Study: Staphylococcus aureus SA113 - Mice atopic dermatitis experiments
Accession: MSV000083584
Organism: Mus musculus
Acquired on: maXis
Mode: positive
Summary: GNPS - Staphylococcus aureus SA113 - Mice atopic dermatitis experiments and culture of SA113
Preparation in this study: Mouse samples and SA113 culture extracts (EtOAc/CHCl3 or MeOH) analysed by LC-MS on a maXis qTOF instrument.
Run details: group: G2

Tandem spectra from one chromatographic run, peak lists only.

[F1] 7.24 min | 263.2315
151.075 100, 163.143 78, 189.141 71, 179.142 62,
149.113 49, 204.059 46, 205.194 42, 119.083 39,
191.180 37, 219.206 36

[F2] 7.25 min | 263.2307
245.226 100, 121.101 54, 246.225 40, 135.112 37,
133.103 34, 179.172 29, 244.182 28, 227.095 27,
245.166 16, 160.823 11, 168.072 11, 169.868 11

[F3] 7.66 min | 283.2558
265.254 100, 247.242 52, 121.098 26, 97.099 23,
125.135 22, 247.131 20, 177.166 20, 139.116 19,
95.084 19, 129.093 18, 195.171 17, 111.119 17,
196.174 17, 265.225 15

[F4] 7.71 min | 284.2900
284.292 100, 265.255 14, 97.099 9, 282.267 7,
230.130 7, 181.154 7, 139.116 6, 279.920 4,
88.071 3, 237.182 2, 245.779 2, 266.248 2

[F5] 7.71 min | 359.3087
341.305 100, 267.265 61, 342.313 21, 193.188 16,
109.101 15, 110.092 12, 137.134 11, 303.288 11,
99.114 11, 268.274 11, 249.255 11, 268.258 11,
143.016 9, 167.174 9

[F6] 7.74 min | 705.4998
705.509 100, 703.492 3, 361.188 3, 567.347 2,
191.094 2, 703.407 2, 493.352 2, 702.554 2,
195.098 2, 370.167 2, 265.113 2, 358.342 2,
702.483 2, 419.284 1

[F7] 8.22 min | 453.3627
393.349 100, 137.135 45, 95.086 43, 155.098 35,
251.237 34, 304.233 29, 243.212 29, 89.058 28,
98.982 27, 101.060 27, 215.171 27, 394.355 25,
187.148 25, 410.917 25

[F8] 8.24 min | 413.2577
413.263 100, 301.140 25, 411.197 15, 121.103 13,
160.824 10, 171.100 9, 269.139 9, 349.182 9,
299.208 8, 177.123 7, 245.151 7, 304.933 7,
394.358 5, 411.461 5

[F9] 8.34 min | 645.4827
645.487 100, 347.203 2, 262.152 2, 293.222 2,
303.158 2, 420.168 2, 479.222 2, 245.138 2,
209.079 2, 304.921 2, 363.211 2, 177.054 2,
293.176 2, 421.362 2
